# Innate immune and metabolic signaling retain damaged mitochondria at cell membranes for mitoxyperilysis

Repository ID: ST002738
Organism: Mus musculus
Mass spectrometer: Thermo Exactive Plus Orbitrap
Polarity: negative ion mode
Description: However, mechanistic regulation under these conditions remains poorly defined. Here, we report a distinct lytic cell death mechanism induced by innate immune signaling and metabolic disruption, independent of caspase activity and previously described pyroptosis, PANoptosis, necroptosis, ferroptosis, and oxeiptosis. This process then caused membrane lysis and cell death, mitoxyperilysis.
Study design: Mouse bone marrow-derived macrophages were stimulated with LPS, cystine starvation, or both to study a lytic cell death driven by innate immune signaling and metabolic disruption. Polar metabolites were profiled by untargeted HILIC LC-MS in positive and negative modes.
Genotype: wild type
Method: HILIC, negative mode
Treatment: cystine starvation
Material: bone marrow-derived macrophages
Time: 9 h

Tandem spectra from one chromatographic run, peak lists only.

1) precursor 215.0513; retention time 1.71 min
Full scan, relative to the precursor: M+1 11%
114.936 2
118.121 2
145.064 2
155.189 2
201.798 2
215.052 100

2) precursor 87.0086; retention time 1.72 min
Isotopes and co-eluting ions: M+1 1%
52.965 38
63.907 41
65.019 41
87.009 100

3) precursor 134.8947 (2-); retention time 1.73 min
59.970 3
62.583 3
63.872 3
68.764 3
68.766 3
69.253 3
83.208 3
84.069 3
88.055 3
94.333 3
94.470 4
99.636 3
99.950 3
112.730 3
134.895 100

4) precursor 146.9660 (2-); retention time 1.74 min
61.988 100
128.125 1
146.966 4

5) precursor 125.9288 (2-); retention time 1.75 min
87.248 1
92.918 1
102.561 1
108.371 1
109.516 2
124.230 2
125.929 100
144.782 2

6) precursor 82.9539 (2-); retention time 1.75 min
63.601 1
65.465 1
66.959 2
79.309 1
82.954 100
91.634 1
93.182 1
96.486 1
98.318 1
102.429 1

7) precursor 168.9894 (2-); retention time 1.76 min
50.709 8
57.114 9
60.228 9
60.284 9
60.535 9
61.390 8
63.252 9
63.803 9
75.915 9
76.752 9
85.419 10
101.798 9
103.450 9
106.372 10
127.371 12
137.134 9
162.502 10
168.989 100
179.796 10
184.228 11
185.119 9

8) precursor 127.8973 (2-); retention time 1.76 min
62.382 2
91.858 3
96.333 3
127.897 100
131.134 3
138.147 4
139.059 4

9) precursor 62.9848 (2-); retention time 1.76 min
62.985 100
62.992 37

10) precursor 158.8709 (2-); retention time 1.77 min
53.399 3
55.180 4
62.436 4
72.035 3
76.067 3
78.227 4
82.427 4
104.114 4
108.634 3
110.523 4
112.506 3
114.949 5
116.929 7
118.637 4
123.902 100
131.879 4
152.859 4
158.871 7

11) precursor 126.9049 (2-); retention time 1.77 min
53.148 2
56.346 2
57.082 2
61.871 2
65.334 2
68.180 2
70.431 2
71.842 2
72.928 2
75.357 2
76.710 2
86.049 2
90.324 2
92.553 2
99.514 2
104.214 3
104.794 2
108.333 3
113.594 3
126.905 100

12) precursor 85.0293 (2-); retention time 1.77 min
53.149 20
56.413 18
58.643 17
60.021 19
65.316 17
66.251 19
67.217 20
75.047 19
85.029 100
